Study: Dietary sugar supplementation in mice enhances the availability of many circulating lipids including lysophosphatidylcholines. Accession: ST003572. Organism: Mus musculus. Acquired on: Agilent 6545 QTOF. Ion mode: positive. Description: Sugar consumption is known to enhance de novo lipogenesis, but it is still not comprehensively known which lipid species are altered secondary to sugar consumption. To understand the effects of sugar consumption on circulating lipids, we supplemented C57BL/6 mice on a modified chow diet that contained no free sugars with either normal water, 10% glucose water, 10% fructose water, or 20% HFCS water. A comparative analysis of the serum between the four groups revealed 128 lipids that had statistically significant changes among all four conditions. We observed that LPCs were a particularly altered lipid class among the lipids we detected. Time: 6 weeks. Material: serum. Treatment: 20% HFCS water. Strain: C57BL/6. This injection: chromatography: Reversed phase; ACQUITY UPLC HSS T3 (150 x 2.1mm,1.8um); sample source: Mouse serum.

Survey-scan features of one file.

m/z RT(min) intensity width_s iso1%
448.4 9.74 5.8e2 5 -
456.8 9.74 3.3e2 6 -
434.8 9.75 3.9e2 7 -
682.0 9.75 3.6e2 10 -
540.3 9.76 7.1e2 7 -
453.2 9.76 5.3e2 6 -
554.3 9.77 4.0e2 6 -
660.4 9.77 3.4e2 7 -
563.6 9.79 3.5e2 10 -
484.4 9.80 3.9e2 15 -
672.4 9.80 3.6e2 5 -
724.4 9.81 1.8e3 6 41
659.3 9.81 8.4e2 5 -
654.3 9.82 1.7e3 6 39
738.4 9.82 1.2e3 6 46
637.3 9.83 5.0e2 6 -
660.0 9.83 3.5e2 6 -
744.6 9.84 6.7e2 2 -
748.8 9.85 7.2e2 3 -
924.8 9.85 3.4e2 14 -
1166.7 9.85 4.0e2 7 -
528.4 9.86 3.4e2 27 -
703.5 9.87 4.6e2 22 -
792.8 9.88 7.4e2 31 -
745.6 9.88 3.1e2 7 -
1144.7 9.90 3.6e2 10 -
748.8 9.90 5.6e2 5 -
484.4 9.92 3.5e2 6 -
610.8 9.92 3.2e2 5 -
449.4 9.94 5.3e2 12 -
704.5 9.94 3.8e2 29 -
572.4 9.95 4.2e2 19 -
892.5 9.95 3.3e2 9 -
792.8 9.97 6.6e2 2 -
659.5 9.99 4.9e2 26 -
214.9 9.99 3.3e2 9 -
760.5 10.00 4.7e2 46 -
700.5 10.00 6.9e2 5 -
563.6 10.00 3.5e2 4 -
660.0 10.02 4.8e2 10 -
858.7 10.02 3.8e2 11 -
682.8 10.02 3.4e2 4 -
682.0 10.03 3.9e2 6 -
700.6 10.04 7.7e2 3 -
813.6 10.04 3.1e2 3 -
792.8 10.05 6.7e2 5 -
236.9 10.05 3.5e2 7 -
726.8 10.05 3.3e2 5 -
484.4 10.08 3.7e2 24 -
638.0 10.09 5.1e2 4 -
791.6 10.13 6.8e2 5 -
792.1 10.14 5.1e2 5 -
656.5 10.15 5.0e2 3 -
409.3 10.16 9.6e2 5 -
458.4 10.16 6.8e2 8 -
453.3 10.16 6.4e2 3 -
571.4 10.16 3.9e2 6 -
431.4 10.16 3.2e2 2 -
257.2 10.17 4.1e2 7 -
431.3 10.18 1.1e3 4 30
792.8 10.18 8.8e2 7 -
748.8 10.18 5.9e2 8 -
302.2 10.19 6.3e2 10 -
236.9 10.19 6.4e2 9 -
305.3 10.20 8.0e2 8 -
769.5 10.20 7.1e2 8 -
214.9 10.20 5.5e2 10 -
616.8 10.21 1.2e3 109 -
814.8 10.21 6.4e2 95 -
412.9 10.21 5.8e2 14 -
281.3 10.21 4.5e2 9 -
262.3 10.22 1.8e3 7 21
594.8 10.22 1.8e3 36 -
408.3 10.22 1.2e3 9 -
770.1 10.22 5.3e2 8 -
808.8 10.22 3.2e2 4 -
770.8 10.23 1.0e3 10 -
748.8 10.23 8.5e2 5 -
301.2 10.23 6.0e2 9 -
924.8 10.23 5.4e2 10 -
278.2 10.23 5.3e2 8 -
990.7 10.23 5.0e2 161 -
228.2 10.23 4.8e2 14 -
362.3 10.23 4.2e2 5 -
1012.7 10.23 4.2e2 51 -
786.8 10.23 3.8e2 7 -
1320.7 10.23 3.3e2 2 -
306.3 10.24 1.3e3 5 -
792.8 10.24 1.0e3 6 -
968.8 10.24 7.4e2 10 -
404.4 10.24 5.5e2 6 -
434.8 10.24 5.2e2 12 -
632.8 10.24 4.7e2 35 -
588.8 10.24 4.7e2 5 -
250.2 10.24 4.4e2 6 -
1122.7 10.24 4.3e2 10 -
1144.7 10.24 4.3e2 18 -
716.4 10.24 3.5e2 27 -
265.3 10.24 5.9e2 9 -
263.3 10.24 4.4e2 5 -
280.3 10.25 1.8e3 11 -
565.6 10.25 5.3e2 6 -
610.8 10.25 5.2e2 23 -
382.4 10.25 4.9e2 4 -
279.2 10.25 4.3e2 6 -
726.9 10.25 4.2e2 16 -
456.8 10.25 3.6e2 31 -
1166.7 10.25 3.6e2 7 -
587.5 10.25 3.3e2 5 -
430.4 10.26 9.3e2 12 -
266.2 10.26 3.5e2 5 -
747.5 10.28 9.1e2 7 -
748.0 10.29 7.6e2 8 -
612.5 10.29 5.3e2 6 -
523.3 10.29 4.9e2 5 -
704.5 10.29 3.5e2 7 -
563.6 10.31 6.1e2 14 -
792.8 10.34 6.8e2 5 -
224.9 10.35 3.7e2 4 -
858.7 10.35 3.4e2 5 -
725.5 10.37 1.5e3 7 44
726.0 10.37 1.4e3 6 -
638.0 10.37 3.5e2 9 -
458.4 10.43 1.3e3 6 33
704.5 10.44 9.9e2 6 -
593.9 10.44 3.2e2 12 -
704.0 10.45 1.6e3 6 -
632.8 10.45 3.2e2 3 -
473.4 10.46 4.0e2 13 -
703.5 10.47 2.0e3 7 -
568.5 10.48 5.9e2 6 -
616.0 10.50 3.7e2 19 -
682.0 10.51 1.4e3 8 -
748.8 10.52 5.4e2 11 -
836.8 10.53 4.9e2 135 -
748.8 10.55 4.6e2 15 -
792.8 10.57 7.2e2 28 -
858.7 10.58 3.2e2 8 -
619.6 10.59 1.3e3 5 56
591.6 10.59 9.7e2 8 48
293.3 10.59 3.8e2 7 -
660.5 10.60 1.2e3 8 -
848.5 10.60 3.8e2 3 -
332.3 10.61 7.7e2 7 -
632.8 10.61 3.3e2 4 -
304.3 10.62 3.7e2 5 -
236.9 10.63 4.4e2 15 -
1012.7 10.63 3.5e2 5 -
660.0 10.63 2.1e3 6 19
224.9 10.63 3.6e2 10 -
716.4 10.64 3.6e2 26 -
283.3 10.65 1.6e3 11 -
524.5 10.65 4.4e2 6 -
430.4 10.65 4.1e2 2 -
484.4 10.66 4.5e2 21 -
456.8 10.66 3.9e2 35 -
423.3 10.68 9.0e2 7 -
383.4 10.68 1.0e3 6 -
214.9 10.69 3.8e2 11 -
528.4 10.70 4.4e2 36 -
505.4 10.70 4.0e2 23 -
848.5 10.70 3.5e2 39 -
638.0 10.72 2.0e3 6 -
458.4 10.73 5.2e2 5 -
1012.7 10.75 3.2e2 5 -
804.5 10.76 4.5e2 89 -
440.4 10.77 3.3e2 8 -
616.5 10.77 1.1e3 8 -
946.8 10.80 4.0e2 34 -
748.8 10.81 4.8e2 10 -
682.8 10.82 4.2e2 32 -
473.4 10.82 4.5e2 9 -
1212.9 10.82 3.4e2 4 -
704.0 10.83 3.3e2 9 -
610.8 10.83 3.3e2 7 -
858.7 10.87 3.4e2 7 -
748.8 10.87 4.7e2 12 -
283.3 10.88 1.2e3 8 -
1168.9 10.91 4.5e2 6 78
594.4 10.92 8.4e2 7 -
682.0 10.94 4.4e2 8 -
283.3 10.95 1.2e3 87 -
704.5 10.97 4.8e2 23 -
704.0 10.97 3.5e2 8 -
299.3 10.99 4.8e2 6 -
760.5 10.99 4.0e2 31 -
571.9 11.01 2.0e3 6 -
1124.8 11.01 6.4e2 6 56
224.9 11.02 3.9e2 6 -
412.9 11.03 3.7e2 16 -
214.9 11.03 3.6e2 6 -
748.8 11.04 4.1e2 7 -
277.3 11.05 3.4e2 4 -
374.3 11.06 3.9e2 4 -
792.8 11.06 6.5e2 13 -
434.8 11.06 4.3e2 41 -
704.5 11.06 3.6e2 8 -
276.3 11.07 1.2e3 6 -
1080.8 11.09 8.6e2 6 59
748.7 11.09 4.2e2 4 -
904.7 11.09 3.8e2 6 -
990.7 11.09 3.5e2 15 -
549.9 11.10 1.9e3 7 -
484.4 11.11 3.8e2 20 -
703.5 11.11 5.4e2 6 -
440.4 11.11 3.9e2 9 -
478.4 11.11 3.4e2 3 -
792.8 11.13 5.7e2 6 -
412.5 11.14 4.0e2 13 -
858.7 11.15 3.6e2 15 -
236.9 11.15 3.2e2 11 -
748.8 11.16 4.5e2 9 -
716.4 11.16 3.8e2 16 -
632.8 11.16 3.6e2 6 -
628.2 11.16 6.9e2 6 -
892.5 11.16 3.6e2 21 -
630.2 11.20 4.2e2 4 -
412.9 11.20 3.4e2 5 -
1036.8 11.21 1.1e3 6 52
582.5 11.21 4.6e2 6 -
1034.7 11.21 3.7e2 4 -
672.4 11.21 3.3e2 12 -
527.9 11.21 1.3e3 7 -
440.5 11.21 3.3e2 7 -
616.0 11.22 4.3e2 24 -
760.5 11.22 3.9e2 17 -
723.6 11.23 5.8e2 6 53
362.3 11.24 4.7e2 5 -
401.3 11.24 3.7e2 8 -
704.5 11.25 3.3e2 5 -
310.3 11.27 3.6e2 3 -
440.5 11.29 5.2e2 3 -
224.9 11.29 3.2e2 10 -
571.9 11.30 4.0e2 14 -
412.9 11.30 3.3e2 3 -
496.9 11.30 3.3e2 3 -
660.8 11.31 5.3e2 113 -
748.8 11.31 4.4e2 14 -
638.8 11.31 8.6e2 206 -
792.8 11.31 6.1e2 9 -
506.4 11.31 4.5e2 5 -
505.9 11.32 1.0e3 6 -
340.4 11.32 7.5e2 17 -
440.5 11.32 7.1e2 8 -
992.7 11.33 1.2e3 6 66
505.4 11.34 1.7e3 7 -
968.8 11.39 3.9e2 3 -
946.8 11.40 3.4e2 3 -
660.0 11.40 3.3e2 4 -
638.0 11.42 3.1e2 6 -
483.4 11.43 1.1e3 7 47
483.9 11.43 6.8e2 6 -
948.7 11.44 1.3e3 7 61
660.5 11.44 3.6e2 8 -
858.7 11.44 3.3e2 14 -
440.5 11.46 8.5e2 3 45
772.6 11.46 3.3e2 7 -
412.9 11.47 3.4e2 13 -
716.4 11.48 3.9e2 24 -
214.9 11.49 3.7e2 14 -
304.3 11.50 4.2e2 3 -
236.9 11.50 3.8e2 6 -
748.7 11.50 3.6e2 5 -
461.4 11.52 4.9e2 3 -
804.5 11.53 5.0e2 25 -
526.4 11.54 1.4e3 6 52
456.4 11.54 5.9e2 5 -
990.7 11.54 3.6e2 12 -
660.5 11.54 3.3e2 5 -
540.5 11.55 7.0e2 6 -
439.3 11.55 3.6e2 4 -
461.4 11.55 7.6e2 5 -
904.7 11.56 1.7e3 6 50
458.4 11.57 1.9e3 7 -
461.9 11.57 3.8e2 6 -
224.9 11.58 3.5e2 3 -
392.3 11.59 5.2e2 7 -
459.4 11.60 7.9e2 6 -
492.4 11.61 7.9e2 6 37
429.2 11.61 5.6e2 6 -
391.3 11.63 1.7e3 7 -
772.6 11.64 3.4e2 4 -
440.5 11.65 7.1e2 3 -
616.0 11.65 3.4e2 4 -
861.7 11.67 8.7e2 6 -
860.7 11.70 2.0e3 6 -
682.8 11.70 4.8e2 161 -
862.7 11.70 3.6e2 4 -
571.9 11.70 3.2e2 8 -
848.5 11.70 3.7e2 43 -
456.8 11.72 4.8e2 42 -
748.8 11.72 4.6e2 7 -
434.8 11.72 3.7e2 8 -
660.8 11.73 5.4e2 20 -
440.5 11.74 4.4e2 9 -
324.3 11.75 6.5e2 6 -
908.6 11.75 3.3e2 8 -
990.7 11.78 3.4e2 7 -
681.5 11.78 3.4e2 5 -
760.5 11.79 3.5e2 26 -
748.8 11.83 3.5e2 6 -
816.6 11.84 2.0e3 7 43
472.4 11.84 9.2e2 7 48
259.2 11.84 8.2e2 5 -
315.2 11.84 4.8e2 4 -
536.4 11.84 9.6e2 5 -
388.3 11.84 8.8e2 6 -
409.3 11.85 8.5e2 6 -
537.4 11.86 6.1e2 6 -
336.3 11.89 1.2e3 8 -
527.4 11.93 4.1e2 23 -
836.8 11.94 3.9e2 32 -
760.5 11.95 3.8e2 10 -
505.4 11.95 3.3e2 6 -
772.6 11.96 1.8e3 6 47
716.4 11.96 3.6e2 7 -
858.7 11.97 3.3e2 22 -
968.8 11.99 4.1e2 28 -
362.3 12.00 3.8e2 4 -
723.6 12.02 9.1e2 6 43
704.5 12.02 3.2e2 4 -
582.4 12.04 4.9e2 5 -
596.4 12.06 4.0e2 6 -
474.4 12.08 5.6e2 8 -
434.8 12.09 3.4e2 3 -
748.8 12.10 3.9e2 11 -
728.6 12.12 1.9e3 6 41
615.5 12.13 3.7e2 8 -
286.9 12.14 4.2e2 10 -
236.9 12.15 4.0e2 5 -
214.9 12.16 3.6e2 18 -
325.3 12.17 4.1e2 5 -
858.7 12.17 3.3e2 15 -
458.4 12.20 1.2e3 6 -
792.8 12.21 5.2e2 21 -
616.5 12.21 4.0e2 17 -
748.7 12.21 3.1e2 6 -
816.6 12.22 3.7e2 7 -
1094.6 12.23 8.8e2 12 -
571.4 12.23 3.9e2 5 -
1095.0 12.25 9.0e2 14 -
1094.8 12.25 8.4e2 14 -
528.4 12.26 4.4e2 40 -
550.9 12.26 3.7e2 9 -
684.6 12.28 1.5e3 6 44
760.5 12.29 4.1e2 42 -
549.4 12.31 3.3e2 7 -
434.8 12.31 3.3e2 9 -
473.2 12.32 9.0e2 6 -
750.5 12.35 7.2e2 6 -
816.6 12.35 3.3e2 4 -
679.4 12.36 9.1e2 9 -
1258.6 12.36 8.1e2 4 66
680.4 12.36 6.7e2 7 -
565.2 12.36 5.1e2 6 -
841.2 12.36 4.0e2 4 -
902.6 12.37 7.0e2 6 45
1095.4 12.37 6.4e2 8 -
1279.6 12.37 5.4e2 5 56
1241.6 12.37 4.5e2 3 92
661.3 12.38 8.3e2 6 -
624.3 12.38 8.1e2 6 -
641.3 12.39 6.9e2 6 -
290.3 12.40 1.0e3 7 -
712.4 12.40 4.8e2 6 -
640.5 12.44 1.1e3 6 39
704.5 12.44 3.2e2 8 -
880.7 12.46 3.2e2 13 -
286.9 12.47 3.9e2 4 -
716.4 12.47 3.4e2 10 -
792.8 12.47 4.0e2 9 -
892.5 12.49 3.7e2 29 -
728.6 12.51 3.4e2 7 -
848.5 12.52 3.8e2 27 -
733.6 12.53 6.1e2 5 -
412.9 12.53 3.5e2 9 -
572.4 12.54 4.5e2 56 -
616.5 12.59 3.5e2 15 -
597.5 12.62 4.7e2 6 -
484.4 12.62 3.8e2 36 -
385.2 12.63 1.6e3 5 -
712.5 12.63 6.7e2 4 64
660.8 12.63 5.9e2 48 -
491.5 12.63 4.4e2 10 -
430.4 12.63 3.9e2 5 -
596.5 12.64 8.9e2 7 -
684.6 12.64 4.4e2 12 -
593.5 12.64 4.3e2 4 -
440.4 12.64 3.3e2 7 -
643.4 12.65 4.0e2 4 -
283.3 12.66 2.1e3 5 -
421.3 12.66 8.2e2 6 -
276.3 12.67 7.1e2 6 -
804.5 12.67 4.6e2 129 -
669.4 12.67 4.5e2 4 -
673.5 12.67 3.3e2 4 -
642.4 12.67 9.0e2 5 -
792.8 12.67 6.1e2 6 -
256.3 12.68 2.1e3 10 19
623.6 12.68 8.7e2 5 43
